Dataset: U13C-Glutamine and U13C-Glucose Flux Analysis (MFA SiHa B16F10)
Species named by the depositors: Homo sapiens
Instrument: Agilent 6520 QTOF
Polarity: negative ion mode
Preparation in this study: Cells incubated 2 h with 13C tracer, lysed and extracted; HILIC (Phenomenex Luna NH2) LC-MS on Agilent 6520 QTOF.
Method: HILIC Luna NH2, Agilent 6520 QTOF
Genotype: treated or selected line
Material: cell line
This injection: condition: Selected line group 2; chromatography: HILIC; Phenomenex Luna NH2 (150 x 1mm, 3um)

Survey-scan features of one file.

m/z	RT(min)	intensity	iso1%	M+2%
390.124	9.64	1.7e3	-	-
380.905	9.64	1.6e3	-	-
940.003	9.64	1.4e3	-	-
417.079	9.64	1.1e3	-	-
132.010	9.65	3.2e3	-	-
369.239	9.65	2.6e3	-	-
314.904	9.65	2.2e3	-	-
372.138	9.65	1.9e3	-	-
726.541	9.65	1.5e3	-	-
257.923	9.67	3.2e3	-	-
464.299	9.67	1.9e3	-	-
768.547	9.67	1.7e3	-	-
304.071	9.69	2.0e3	-	-
422.109	9.69	1.5e3	-	-
315.114	9.69	1.2e3	-	-
290.068	9.69	1.2e3	-	-
401.002	9.69	1.1e3	-	-
314.105	9.69	1.1e3	-	-
220.055	9.70	2.3e3	-	-
271.155	9.70	1.6e3	-	-
306.076	9.70	1.5e3	-	-
417.067	9.70	1.4e3	-	-
227.098	9.70	1.3e3	-	-
260.918	9.72	2.0e3	-	-
519.165	9.72	1.4e3	-	-
331.918	9.75	2.2e3	-	-
444.134	9.75	1.6e3	-	-
259.919	9.77	2.9e3	-	-
808.564	9.77	2.2e3	-	-
810.553	9.77	1.2e3	-	-
311.909	9.77	1.2e3	-	-
343.102	9.77	1.1e3	-	-
332.916	9.79	3.1e3	-	-
270.972	9.79	2.8e3	-	-
339.037	9.79	1.4e3	-	-
272.983	9.79	1.3e3	-	-
405.134	9.79	1.1e3	-	-
306.071	9.80	1.4e3	-	-
329.092	9.82	3.9e3	-	-
283.090	9.82	2.7e3	-	-
207.072	9.82	2.5e3	-	-
317.099	9.82	1.7e3	-	-
415.173	9.82	1.4e3	-	-
316.066	9.82	1.4e3	-	-
347.091	9.84	2.5e3	-	-
793.561	9.84	1.7e3	-	-
333.097	9.84	1.6e3	-	-
752.547	9.84	1.4e3	-	-
431.170	9.84	1.3e3	-	-
415.163	9.84	1.3e3	-	-
719.253	9.84	1.2e3	-	-
305.010	9.84	1.2e3	-	-
390.122	9.85	1.9e3	-	-
227.032	9.85	1.9e3	-	-
328.149	9.87	3.6e3	-	-
444.139	9.87	1.6e3	-	-
515.272	9.87	1.2e3	-	-
374.133	9.87	1.2e3	-	-
329.148	9.89	1.4e3	-	-
373.124	9.89	1.4e3	-	-
725.270	9.90	1.9e3	-	-
797.560	9.90	1.3e3	-	-
423.174	9.90	1.2e3	-	-
364.124	9.92	1.6e3	-	-
336.897	9.94	1.6e3	-	-
333.104	9.94	1.2e3	-	-
392.958	9.94	1.1e3	-	-
210.931	9.95	2.3e3	-	-
339.035	9.95	1.3e3	-	-
724.268	9.95	1.2e3	-	-
198.953	9.97	2.6e3	-	-
423.179	9.97	1.4e3	-	-
311.913	9.97	1.3e3	-	-
232.923	9.99	2.7e3	-	-
372.133	9.99	1.6e3	-	-
525.296	9.99	1.6e3	51	54
306.072	9.99	1.3e3	-	-
391.122	10.00	1.6e3	-	-
848.502	10.02	1.2e3	-	-
327.031	10.04	2.0e3	-	-
522.281	10.04	1.9e3	44	-
701.191	10.04	1.3e3	-	-
248.042	10.05	3.5e3	-	-
263.051	10.05	3.0e3	-	-
390.128	10.07	1.6e3	-	-
307.952	10.07	1.2e3	-	-
847.519	10.09	1.3e3	-	-
131.045	10.09	1.1e3	-	-
164.038	10.12	2.8e3	-	-
300.038	10.12	2.6e3	-	-
289.946	10.12	2.1e3	-	-
395.968	10.12	2.0e3	-	-
304.943	10.12	1.5e3	-	-
392.958	10.12	1.4e3	-	-
848.511	10.12	1.4e3	51	-
377.957	10.12	1.1e3	-	-
309.083	10.14	3.2e3	25	-
272.985	10.14	3.0e3	-	-
291.995	10.14	3.0e3	-	-
846.513	10.14	2.1e3	-	-
303.073	10.14	1.6e3	-	-
192.998	10.14	1.5e3	-	-
142.049	10.14	1.5e3	-	-
114.024	10.14	1.4e3	-	-
116.033	10.14	1.4e3	-	-
229.976	10.14	1.3e3	-	-
367.922	10.14	1.2e3	-	-
215.038	10.15	3.4e3	-	-
311.090	10.15	1.5e3	-	-
352.130	10.15	1.5e3	-	-
280.082	10.15	1.5e3	-	-
408.079	10.15	1.5e3	-	-
405.068	10.15	1.4e3	-	-
326.106	10.15	1.4e3	-	-
283.091	10.17	3.1e3	-	-
186.112	10.17	3.1e3	-	-
182.052	10.17	2.3e3	-	-
422.104	10.17	2.2e3	-	-
135.045	10.17	1.8e3	-	-
239.070	10.17	1.7e3	-	-
252.085	10.17	1.4e3	-	-
405.975	10.17	1.4e3	-	-
307.956	10.17	1.4e3	-	-
277.067	10.17	1.3e3	-	-
208.070	10.19	4.1e3	-	-
282.082	10.19	3.7e3	-	-
286.102	10.19	3.7e3	-	-
271.988	10.19	2.5e3	-	-
137.035	10.19	2.5e3	-	-
290.069	10.19	1.8e3	-	-
149.054	10.19	1.6e3	-	-
162.065	10.19	1.1e3	-	-
300.991	10.19	1.1e3	-	-
160.061	10.20	4.1e3	-	-
279.069	10.20	2.7e3	-	-
117.034	10.20	2.4e3	-	-
146.045	10.20	2.1e3	-	-
163.991	10.20	1.8e3	-	-
285.105	10.20	1.8e3	-	-
293.028	10.20	1.6e3	-	-
419.094	10.20	1.6e3	-	-
421.100	10.20	1.3e3	-	-
400.054	10.22	2.8e3	27	-
1013.037	10.22	1.7e3	-	-
126.019	10.22	1.4e3	-	-
438.164	10.24	3.8e3	-	-
304.067	10.24	3.6e3	-	-
423.103	10.24	3.1e3	-	-
315.124	10.24	3.1e3	-	-
452.176	10.24	2.6e3	38	-
210.841	10.24	2.3e3	-	-
288.984	10.24	2.0e3	-	-
129.053	10.24	1.9e3	-	-
868.490	10.24	1.5e3	50	64
281.082	10.24	1.5e3	-	-
1010.026	10.24	1.5e3	-	-
269.978	10.25	4.1e3	-	-
272.793	10.25	2.5e3	-	-
277.063	10.25	1.2e3	-	-
150.886	10.27	3.9e3	-	-
444.674	10.27	2.7e3	-	-
329.939	10.27	2.5e3	-	-
327.937	10.27	2.4e3	-	-
504.629	10.27	2.2e3	-	-
384.717	10.27	1.7e3	-	-
225.090	10.27	1.6e3	-	-
443.855	10.27	1.3e3	-	-
549.176	10.27	1.2e3	-	-
330.755	10.27	1.2e3	-	-
196.014	10.27	1.1e3	-	-
278.060	10.29	3.9e3	-	-
326.758	10.29	3.4e3	-	-
328.756	10.29	2.8e3	-	-
562.587	10.29	2.3e3	-	-
500.634	10.29	2.3e3	-	-
445.855	10.29	2.2e3	-	-
446.670	10.29	2.0e3	-	-
503.812	10.29	1.7e3	-	-
386.713	10.29	1.7e3	-	-
208.844	10.29	1.6e3	-	-
558.591	10.29	1.6e3	-	-
154.879	10.29	1.5e3	-	-
564.584	10.29	1.4e3	-	-
506.626	10.29	1.4e3	-	-
212.840	10.29	1.2e3	-	-
560.590	10.30	2.8e3	-	-
502.630	10.30	2.7e3	-	-
442.675	10.30	2.3e3	-	-
324.762	10.30	1.9e3	-	-
505.811	10.30	1.6e3	-	-
336.016	10.30	1.6e3	-	-
563.769	10.30	1.5e3	-	-
561.769	10.30	1.5e3	-	-
794.420	10.30	1.3e3	-	-
393.976	10.30	1.2e3	-	-
289.061	10.30	1.2e3	-	-
151.991	10.32	2.8e3	-	-
445.197	10.32	2.6e3	-	-
334.022	10.32	2.6e3	-	-
385.894	10.32	1.5e3	-	-
391.974	10.32	1.5e3	-	-
389.905	10.34	1.2e3	-	-
148.982	10.35	2.1e3	-	-
281.088	10.35	1.6e3	-	-
250.834	10.35	1.2e3	-	-
287.143	10.37	1.8e3	-	-
258.848	10.37	1.6e3	-	-
104.035	10.37	1.5e3	-	-
256.851	10.39	1.8e3	-	-
196.020	10.39	1.5e3	-	-
373.171	10.39	1.3e3	-	-
395.154	10.39	1.2e3	-	-
316.809	10.39	1.2e3	-	-
234.001	10.40	2.5e3	-	-
152.938	10.40	2.2e3	-	-
240.084	10.42	2.2e3	-	-
157.122	10.42	1.4e3	-	-
810.526	10.42	1.3e3	-	-
144.065	10.44	2.1e3	-	-
130.044	10.44	2.0e3	-	-
316.005	10.44	1.5e3	-	-
116.071	10.45	1.7e3	-	-
118.051	10.47	2.9e3	-	-
398.008	10.47	1.4e3	-	-
304.106	10.49	2.9e3	-	-
498.197	10.49	2.6e3	-	-
331.112	10.49	2.5e3	-	-
129.044	10.49	2.2e3	-	-
333.125	10.49	1.5e3	-	-
89.025	10.50	4.1e3	-	-
186.037	10.50	3.3e3	-	-
269.085	10.50	2.9e3	-	-
275.107	10.50	2.1e3	-	-
198.968	10.50	2.0e3	-	-
266.076	10.50	2.0e3	-	-
495.189	10.50	1.7e3	-	-
338.933	10.50	1.6e3	-	-
306.938	10.50	1.5e3	-	-
410.903	10.50	1.2e3	-	-
367.241	10.50	1.1e3	-	-
274.051	10.50	1.1e3	-	-
304.939	10.52	3.6e3	-	-
255.233	10.52	2.4e3	-	-
130.086	10.52	2.0e3	-	-
217.058	10.52	1.4e3	-	-
635.212	10.52	1.3e3	54	73
526.902	10.52	1.2e3	-	-
215.044	10.52	1.2e3	-	-
982.019	10.54	3.3e3	-	-
222.936	10.54	2.8e3	-	-
278.116	10.54	2.0e3	-	-
266.073	10.54	2.0e3	-	-
322.968	10.54	1.5e3	-	-
378.052	10.54	1.4e3	-	-
280.897	10.54	1.3e3	-	-
480.007	10.54	1.1e3	-	-
247.035	10.55	3.3e3	-	-
443.133	10.55	3.0e3	35	-
442.136	10.55	2.2e3	-	-
130.042	10.55	1.9e3	-	-
185.992	10.55	1.8e3	-	-
426.936	10.57	1.7e3	-	-
400.055	10.57	1.3e3	-	-
276.941	10.57	1.2e3	-	-
468.945	10.59	3.9e3	-	-
320.971	10.59	3.8e3	-	-
210.038	10.59	3.5e3	-	-
402.976	10.59	3.1e3	-	-
352.945	10.59	1.9e3	-	-
388.940	10.59	1.7e3	-	-
344.934	10.59	1.6e3	-	-
152.995	10.60	2.4e3	-	-
296.051	10.60	2.1e3	-	-
402.983	10.62	3.1e3	-	-
404.974	10.62	1.2e3	-	-
291.100	10.64	1.8e3	-	-
335.032	10.64	1.3e3	-	-
750.932	10.64	1.3e3	-	-
648.913	10.64	1.2e3	-	-
289.070	10.64	1.2e3	-	-
548.948	10.64	1.1e3	-	-
118.050	10.65	3.3e3	-	-
484.978	10.65	2.5e3	-	-
204.970	10.65	2.0e3	-	-
235.180	10.65	1.9e3	-	-
211.066	10.65	1.8e3	-	-
220.065	10.65	1.7e3	-	-
277.122	10.65	1.6e3	-	-
280.132	10.65	1.3e3	-	-
301.105	10.65	1.2e3	-	-
172.026	10.65	1.2e3	-	-
364.980	10.67	2.5e3	-	-
318.067	10.67	2.2e3	-	-
334.144	10.67	2.0e3	-	-
420.045	10.67	1.5e3	-	-
389.306	10.67	1.4e3	-	-
734.885	10.67	1.4e3	-	-
482.066	10.67	1.3e3	-	-
599.231	10.69	2.5e3	-	-
590.946	10.69	2.3e3	-	-
522.948	10.69	1.7e3	-	-
466.175	10.69	1.6e3	50	-
156.026	10.69	1.5e3	-	-
400.064	10.69	1.5e3	-	-
448.263	10.69	1.4e3	-	-
447.268	10.69	1.3e3	-	-
461.283	10.69	1.2e3	-	-
407.156	10.69	1.1e3	-	-
283.265	10.70	1.8e3	-	-
528.977	10.70	1.8e3	-	-
382.110	10.70	1.7e3	-	-
586.056	10.70	1.7e3	-	-
94.981	10.70	1.4e3	-	-
377.191	10.70	1.4e3	-	-
378.056	10.70	1.3e3	-	-
502.049	10.70	1.2e3	-	-
460.055	10.70	1.2e3	-	-
234.076	10.70	1.1e3	-	-
318.144	10.70	1.1e3	-	-
422.053	10.72	4.1e3	-	-
716.024	10.72	2.4e3	-	-
434.948	10.72	2.3e3	-	-
626.925	10.72	1.6e3	-	-
392.290	10.72	1.4e3	-	-
494.298	10.72	1.4e3	-	-
432.258	10.72	1.2e3	-	-
432.046	10.72	1.1e3	-	-
177.983	10.72	1.1e3	-	-
257.048	10.74	3.2e3	-	-
177.040	10.74	2.7e3	-	-
417.036	10.74	1.6e3	-	-
470.943	10.74	1.3e3	-	-
338.043	10.74	1.3e3	-	-
225.079	10.74	1.3e3	-	-
628.899	10.74	1.3e3	-	-
465.173	10.75	3.8e3	-	-
504.055	10.75	2.9e3	-	-
484.985	10.75	2.3e3	-	-
208.072	10.75	1.8e3	-	-
1020.953	10.75	1.5e3	-	-
272.106	10.75	1.5e3	-	-
282.973	10.75	1.4e3	-	-
773.999	10.75	1.3e3	-	-
704.898	10.75	1.3e3	-	-
382.198	10.75	1.2e3	-	-
956.948	10.77	4.1e3	-	-
406.159	10.77	2.7e3	-	-
630.946	10.77	1.6e3	-	-
855.998	10.77	1.2e3	-	-
449.281	10.77	1.2e3	-	-
790.902	10.77	1.1e3	-	-
845.947	10.77	1.1e3	-	-
748.924	10.77	1.1e3	-	-
146.041	10.79	3.6e3	-	-
200.054	10.79	3.2e3	-	-
228.049	10.79	2.4e3	-	-
626.931	10.79	1.8e3	-	-
634.941	10.79	1.6e3	-	-
552.944	10.79	1.5e3	-	-
148.051	10.79	1.5e3	-	-
650.900	10.79	1.4e3	-	-
600.234	10.79	1.2e3	-	-
927.950	10.79	1.2e3	-	-
516.951	10.80	3.3e3	-	-
446.979	10.80	2.0e3	-	-
330.995	10.80	1.3e3	-	-
527.992	10.80	1.3e3	-	-
793.910	10.80	1.3e3	-	-
622.915	10.80	1.3e3	-	-
666.937	10.80	1.2e3	-	-
668.059	10.80	1.1e3	-	-
212.082	10.80	1.1e3	-	-
604.949	10.82	2.3e3	-	-
786.911	10.82	1.6e3	-	-
263.104	10.82	1.5e3	-	-
818.918	10.82	1.4e3	-	-
918.899	10.82	1.2e3	-	-
755.953	10.82	1.2e3	-	-
859.920	10.82	1.2e3	-	-
834.910	10.82	1.2e3	-	-
683.938	10.82	1.1e3	-	-
716.933	10.84	2.8e3	-	-
254.961	10.84	1.6e3	-	-
576.995	10.84	1.6e3	-	-
732.898	10.84	1.6e3	-	-
691.997	10.84	1.6e3	-	-
289.065	10.84	1.4e3	-	-
683.928	10.84	1.3e3	-	-
635.034	10.85	2.0e3	-	-
157.123	10.85	1.6e3	-	-
1120.901	10.85	1.4e3	72	-
875.910	10.85	1.3e3	-	-
812.918	10.85	1.2e3	-	-
692.963	10.87	2.8e3	-	-
484.992	10.87	2.2e3	-	-
672.955	10.87	2.2e3	-	-
880.014	10.87	2.0e3	-	-
638.945	10.87	2.0e3	-	-
962.929	10.87	1.8e3	-	-
682.957	10.87	1.5e3	-	-
